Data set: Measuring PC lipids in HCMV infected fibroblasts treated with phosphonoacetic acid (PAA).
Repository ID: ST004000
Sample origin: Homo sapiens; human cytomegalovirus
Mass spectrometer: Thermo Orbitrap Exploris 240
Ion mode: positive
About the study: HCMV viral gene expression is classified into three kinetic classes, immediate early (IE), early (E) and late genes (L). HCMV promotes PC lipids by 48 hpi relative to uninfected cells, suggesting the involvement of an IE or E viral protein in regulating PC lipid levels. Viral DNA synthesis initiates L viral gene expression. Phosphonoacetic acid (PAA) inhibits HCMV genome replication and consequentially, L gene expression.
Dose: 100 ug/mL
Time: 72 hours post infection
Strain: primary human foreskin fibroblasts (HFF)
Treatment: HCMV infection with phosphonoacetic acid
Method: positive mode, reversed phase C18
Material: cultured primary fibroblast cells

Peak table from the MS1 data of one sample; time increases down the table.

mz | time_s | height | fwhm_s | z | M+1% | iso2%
489.806 | 1768 | 3.7e5 | 4 | - | - | -
451.790 | 1768 | 3.2e5 | 5 | - | - | -
379.014 | 1768 | 3.2e5 | 5 | - | - | -
437.810 | 1768 | 2.9e5 | 5 | - | - | -
545.869 | 1768 | 2.9e5 | 4 | - | - | -
468.817 | 1768 | 2.6e5 | 4 | - | - | -
573.900 | 1768 | 2.6e5 | 4 | - | - | -
426.798 | 1768 | 2.2e5 | 4 | - | - | -
422.839 | 1768 | 2.2e5 | 5 | - | - | -
451.862 | 1768 | 2.0e5 | 5 | - | - | -
488.823 | 1768 | 1.9e5 | 4 | - | - | -
507.793 | 1768 | 1.8e5 | 6 | - | - | -
406.792 | 1768 | 1.8e5 | 4 | - | - | -
457.817 | 1768 | 1.8e5 | 4 | - | - | -
394.808 | 1768 | 1.7e5 | 5 | - | - | -
393.066 | 1768 | 1.7e5 | 4 | - | - | -
521.772 | 1768 | 1.6e5 | 6 | - | - | -
479.894 | 1768 | 1.5e5 | 7 | - | - | -
322.951 | 1768 | 1.5e5 | 5 | - | - | -
517.837 | 1768 | 1.4e5 | 8 | - | - | -
530.869 | 1768 | 1.4e5 | 4 | - | - | -
584.765 | 1768 | 1.4e5 | 6 | - | - | -
365.034 | 1768 | 1.2e5 | 4 | - | - | -
496.712 | 1768 | 1.1e5 | 8 | - | - | -
570.785 | 1768 | 1.1e5 | 7 | - | - | -
381.800 | 1768 | 1.0e5 | 5 | - | - | -
501.826 | 1768 | 9.7e4 | 5 | - | - | -
330.845 | 1768 | 9.6e4 | 6 | - | - | -
568.717 | 1768 | 9.5e4 | 6 | - | - | -
602.775 | 1768 | 8.9e4 | 4 | - | - | -
318.792 | 1768 | 8.2e4 | 8 | - | - | -
581.830 | 1768 | 7.4e4 | 7 | - | - | -
556.733 | 1768 | 6.8e4 | 11 | - | - | -
527.894 | 1768 | 6.6e4 | 9 | - | - | -
